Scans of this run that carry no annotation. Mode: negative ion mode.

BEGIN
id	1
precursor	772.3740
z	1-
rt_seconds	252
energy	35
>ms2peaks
100.933: 0.70
114.912: 0.19
115.920: 0.32
123.043: 0.22
127.108: 0.21
134.051: 0.24
152.093: 0.26
158.975: 1.00
310.298: 0.35
327.979: 0.31
404.074: 0.32
405.932: 0.34
462.284: 0.42
594.382: 0.90
726.477: 0.65
753.480: 0.43
END

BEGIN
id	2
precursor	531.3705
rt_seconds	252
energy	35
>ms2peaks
72.317: 0.11
72.873: 0.12
105.660: 0.13
119.575: 0.11
124.725: 0.11
130.418: 0.14
147.294: 0.23
147.304: 0.24
147.313: 0.54
147.322: 0.25
147.332: 0.17
147.341: 0.13
147.348: 0.14
173.406: 1.00
433.491: 0.13
END

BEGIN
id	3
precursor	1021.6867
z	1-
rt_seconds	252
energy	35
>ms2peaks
131.055: 0.51
180.887: 0.64
192.917: 0.64
244.952: 0.72
308.182: 0.80
357.905: 0.76
418.014: 0.77
453.264: 0.78
495.242: 0.79
916.312: 1.00
931.652: 0.85
END

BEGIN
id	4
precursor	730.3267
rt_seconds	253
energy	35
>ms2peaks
100.933: 0.41
115.921: 0.31
158.975: 0.48
164.805: 0.18
204.114: 0.20
375.240: 0.23
432.514: 0.21
462.288: 1.00
472.389: 0.21
488.322: 0.23
552.338: 0.78
594.386: 0.68
684.436: 0.98
END

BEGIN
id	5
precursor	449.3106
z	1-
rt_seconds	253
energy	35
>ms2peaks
116.059: 0.11
119.922: 0.12
283.055: 0.11
291.227: 0.11
337.346: 0.48
383.351: 1.00
412.988: 0.13
444.524: 0.11
END

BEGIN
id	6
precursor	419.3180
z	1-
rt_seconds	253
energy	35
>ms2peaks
89.024: 1.00
148.956: 0.64
156.032: 0.39
167.090: 0.38
192.071: 0.41
250.908: 0.40
266.169: 0.36
357.283: 0.58
400.418: 0.41
415.447: 0.35
END

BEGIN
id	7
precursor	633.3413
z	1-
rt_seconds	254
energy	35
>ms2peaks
113.069: 0.87
114.900: 0.96
153.004: 0.93
161.006: 0.99
164.028: 0.99
209.141: 0.85
387.733: 1.00
428.071: 0.99
462.908: 0.89
END

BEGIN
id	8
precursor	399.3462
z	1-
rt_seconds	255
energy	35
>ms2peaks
75.008: 0.15
124.093: 0.06
167.107: 0.06
194.033: 0.06
218.947: 0.07
399.346: 1.00
END

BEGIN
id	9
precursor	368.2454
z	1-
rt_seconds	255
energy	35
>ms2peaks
183.049: 0.16
199.045: 0.26
218.766: 0.14
222.023: 0.17
224.076: 0.51
226.020: 0.18
268.066: 0.30
296.097: 0.81
324.092: 1.00
END

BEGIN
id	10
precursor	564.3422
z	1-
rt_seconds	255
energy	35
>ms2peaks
90.052: 0.04
95.827: 0.04
102.392: 0.04
107.633: 0.04
147.287: 0.05
147.297: 0.05
147.306: 0.10
147.316: 0.19
147.325: 0.09
147.334: 0.06
173.400: 0.09
173.409: 0.26
184.394: 0.04
186.607: 0.04
441.265: 0.05
564.342: 1.00
END

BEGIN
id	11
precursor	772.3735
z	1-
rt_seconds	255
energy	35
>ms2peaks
94.010: 0.18
100.933: 0.64
104.143: 0.16
108.033: 0.19
115.920: 0.32
124.936: 0.26
135.011: 0.26
158.975: 1.00
205.171: 0.31
209.214: 0.30
235.179: 0.30
348.657: 0.33
377.432: 0.32
397.877: 0.30
462.284: 0.60
594.382: 0.86
642.139: 0.42
END

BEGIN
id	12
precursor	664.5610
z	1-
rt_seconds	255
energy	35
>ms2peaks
149.994: 0.09
158.841: 0.11
170.997: 0.12
223.019: 0.10
254.131: 0.12
313.916: 0.10
352.206: 0.10
600.984: 0.13
648.771: 0.11
664.562: 1.00
END

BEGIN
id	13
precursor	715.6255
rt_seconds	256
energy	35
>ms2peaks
137.982: 0.17
224.090: 0.16
337.348: 0.38
383.354: 1.00
386.260: 0.17
427.031: 0.17
486.708: 0.17
547.949: 0.18
632.997: 0.17
640.485: 0.16
END

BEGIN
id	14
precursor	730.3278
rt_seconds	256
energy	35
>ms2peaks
100.934: 0.58
115.921: 0.35
128.128: 0.27
158.975: 0.51
462.287: 0.51
506.683: 0.29
521.027: 0.28
552.338: 1.00
594.384: 0.59
684.435: 0.99
END

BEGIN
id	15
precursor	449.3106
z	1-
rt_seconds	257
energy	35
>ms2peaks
67.965: 0.14
122.981: 0.16
135.952: 0.14
169.042: 0.13
265.041: 0.15
337.346: 0.70
383.351: 1.00
405.326: 0.20
END

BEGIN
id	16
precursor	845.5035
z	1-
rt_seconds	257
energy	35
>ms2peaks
99.051: 0.45
109.866: 0.50
130.091: 0.60
397.807: 0.85
454.403: 0.89
472.254: 1.00
585.616: 0.91
640.066: 0.91
647.928: 0.92
END

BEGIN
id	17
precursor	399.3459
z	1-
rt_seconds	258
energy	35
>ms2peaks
68.099: 0.07
155.140: 0.08
186.156: 0.07
206.067: 0.07
383.719: 0.07
399.346: 1.00
END

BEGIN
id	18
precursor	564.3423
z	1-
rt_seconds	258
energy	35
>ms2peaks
128.005: 0.02
262.292: 0.02
553.743: 0.02
564.342: 1.00
END

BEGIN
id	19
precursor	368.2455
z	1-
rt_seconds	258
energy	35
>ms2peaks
62.028: 0.13
91.924: 0.14
158.879: 0.14
199.045: 0.37
224.076: 0.56
296.097: 0.57
322.046: 0.14
324.092: 1.00
328.941: 0.16
352.168: 0.15
END

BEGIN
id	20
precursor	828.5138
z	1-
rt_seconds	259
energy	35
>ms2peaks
98.893: 0.05
103.951: 0.04
111.933: 0.04
125.039: 0.05
150.815: 0.05
213.179: 0.07
221.925: 0.07
229.277: 0.06
564.342: 1.00
729.020: 0.07
END

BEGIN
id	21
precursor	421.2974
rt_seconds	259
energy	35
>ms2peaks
64.905: 0.32
89.024: 1.00
125.154: 0.32
148.956: 0.52
158.110: 0.31
162.142: 0.42
343.748: 0.38
357.281: 0.39
396.779: 0.33
END

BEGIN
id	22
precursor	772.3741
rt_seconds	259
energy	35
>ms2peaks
93.867: 0.21
98.087: 0.23
98.855: 0.22
100.933: 0.98
114.041: 0.25
115.920: 0.55
132.099: 0.30
133.961: 0.31
158.975: 1.00
171.013: 0.37
178.091: 0.46
229.266: 0.41
246.849: 0.42
391.439: 0.42
462.285: 0.64
508.564: 0.46
594.383: 0.76
631.197: 0.46
END

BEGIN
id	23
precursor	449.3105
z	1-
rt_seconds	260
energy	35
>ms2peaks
94.119: 0.18
141.037: 0.14
209.779: 0.14
233.107: 0.16
270.198: 0.16
293.356: 0.16
298.222: 0.17
330.803: 0.16
337.346: 0.49
383.352: 1.00
END

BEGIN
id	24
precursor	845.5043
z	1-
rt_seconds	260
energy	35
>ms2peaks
92.927: 0.44
97.878: 0.41
97.902: 0.39
100.861: 0.44
181.144: 0.69
247.242: 0.78
261.893: 0.82
292.306: 0.76
320.809: 0.84
357.310: 0.87
624.082: 0.88
628.456: 0.80
699.370: 1.00
726.635: 0.93
END

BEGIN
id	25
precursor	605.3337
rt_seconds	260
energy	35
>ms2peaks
85.909: 0.14
100.933: 0.91
112.985: 0.17
115.920: 0.27
120.922: 0.14
147.114: 0.13
158.975: 1.00
251.251: 0.17
267.884: 0.14
350.360: 0.15
463.535: 0.17
END

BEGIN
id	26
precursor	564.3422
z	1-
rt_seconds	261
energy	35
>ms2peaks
100.933: 0.05
103.052: 0.04
202.002: 0.05
204.144: 0.05
209.890: 0.05
225.819: 0.04
431.383: 0.05
564.342: 1.00
END

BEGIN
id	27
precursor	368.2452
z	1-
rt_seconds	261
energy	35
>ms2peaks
72.104: 0.20
89.075: 0.20
125.895: 0.19
183.051: 0.20
199.044: 0.27
224.076: 0.69
234.920: 0.22
268.065: 0.29
296.097: 0.85
324.091: 1.00
END

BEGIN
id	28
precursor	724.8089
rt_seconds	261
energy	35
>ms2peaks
86.081: 0.77
102.910: 0.71
105.996: 0.69
112.985: 0.87
114.950: 0.76
186.073: 0.82
248.901: 1.00
274.279: 0.75
316.886: 0.64
343.048: 0.78
357.905: 0.67
384.875: 0.75
401.652: 0.67
418.657: 0.74
452.863: 0.94
628.511: 0.79
632.117: 0.65
717.355: 0.92
END

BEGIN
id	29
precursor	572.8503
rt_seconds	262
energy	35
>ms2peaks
76.971: 0.45
88.078: 0.54
118.059: 0.48
140.985: 0.45
146.960: 0.44
164.926: 1.00
262.957: 0.46
316.385: 0.45
318.373: 0.44
420.101: 0.48
451.375: 0.46
END

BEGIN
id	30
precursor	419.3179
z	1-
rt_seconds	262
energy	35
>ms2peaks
65.002: 0.20
72.999: 0.21
89.024: 1.00
90.860: 0.18
100.135: 0.19
139.862: 0.20
148.956: 0.34
155.837: 0.19
160.147: 0.24
216.944: 0.30
357.281: 0.26
387.659: 0.20
417.086: 0.23
END

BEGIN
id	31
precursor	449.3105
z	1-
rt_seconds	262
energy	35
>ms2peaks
269.140: 0.23
274.331: 0.28
315.854: 0.26
337.347: 0.46
354.140: 0.30
361.418: 0.27
372.763: 0.28
383.352: 1.00
END

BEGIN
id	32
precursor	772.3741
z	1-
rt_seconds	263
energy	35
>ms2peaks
88.003: 0.16
93.025: 0.15
100.933: 0.62
115.920: 0.33
116.905: 0.26
127.833: 0.26
149.907: 0.27
158.975: 0.55
200.935: 0.36
231.098: 0.34
301.827: 0.29
462.284: 0.65
594.380: 1.00
726.476: 0.48
END

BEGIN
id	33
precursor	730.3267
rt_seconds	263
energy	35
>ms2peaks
84.891: 0.19
87.064: 0.18
100.934: 0.81
104.073: 0.21
158.976: 0.67
194.177: 0.19
417.078: 0.22
454.125: 0.20
462.289: 0.56
552.341: 0.69
571.351: 0.21
594.385: 0.52
684.436: 1.00
END

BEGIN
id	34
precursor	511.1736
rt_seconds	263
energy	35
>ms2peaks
102.956: 0.51
238.871: 0.34
238.930: 0.66
246.034: 0.28
260.882: 0.41
306.858: 0.37
333.072: 1.00
465.168: 0.62
END

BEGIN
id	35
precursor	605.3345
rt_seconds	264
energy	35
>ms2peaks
100.933: 0.80
110.105: 0.17
112.926: 0.19
112.985: 0.27
115.920: 0.44
158.975: 1.00
323.258: 0.19
331.957: 0.18
362.805: 0.17
422.472: 0.21
547.350: 0.22
END

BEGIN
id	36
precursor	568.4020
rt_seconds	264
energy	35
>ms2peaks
185.029: 0.25
294.839: 0.23
337.346: 0.28
383.352: 1.00
END

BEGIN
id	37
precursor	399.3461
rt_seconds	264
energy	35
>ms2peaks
72.993: 0.13
177.909: 0.10
181.186: 0.10
181.196: 0.13
184.926: 0.11
353.114: 0.12
369.269: 0.11
399.347: 1.00
END

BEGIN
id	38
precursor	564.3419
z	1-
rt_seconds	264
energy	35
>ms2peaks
123.926: 0.20
142.154: 0.18
264.717: 0.21
407.203: 0.25
564.342: 1.00
END

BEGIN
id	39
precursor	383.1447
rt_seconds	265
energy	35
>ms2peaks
84.008: 0.06
88.895: 0.03
246.883: 0.04
335.330: 0.05
337.346: 1.00
337.369: 0.04
365.340: 0.05
370.747: 0.04
END

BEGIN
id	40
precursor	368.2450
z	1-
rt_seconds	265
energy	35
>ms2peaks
95.992: 0.18
131.165: 0.18
199.045: 0.25
216.224: 0.19
224.076: 0.72
296.097: 0.57
324.092: 1.00
364.810: 0.20
END

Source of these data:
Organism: Homo sapiens
Instrument: Obitrap ID-X Tribrid
Sample: method: HILIC, negative ESI, metabolomics; clinical group: deceased body donor; time: 790 days post-mortem; material: tibial bone; decomposition stage: Skeletonised
Study: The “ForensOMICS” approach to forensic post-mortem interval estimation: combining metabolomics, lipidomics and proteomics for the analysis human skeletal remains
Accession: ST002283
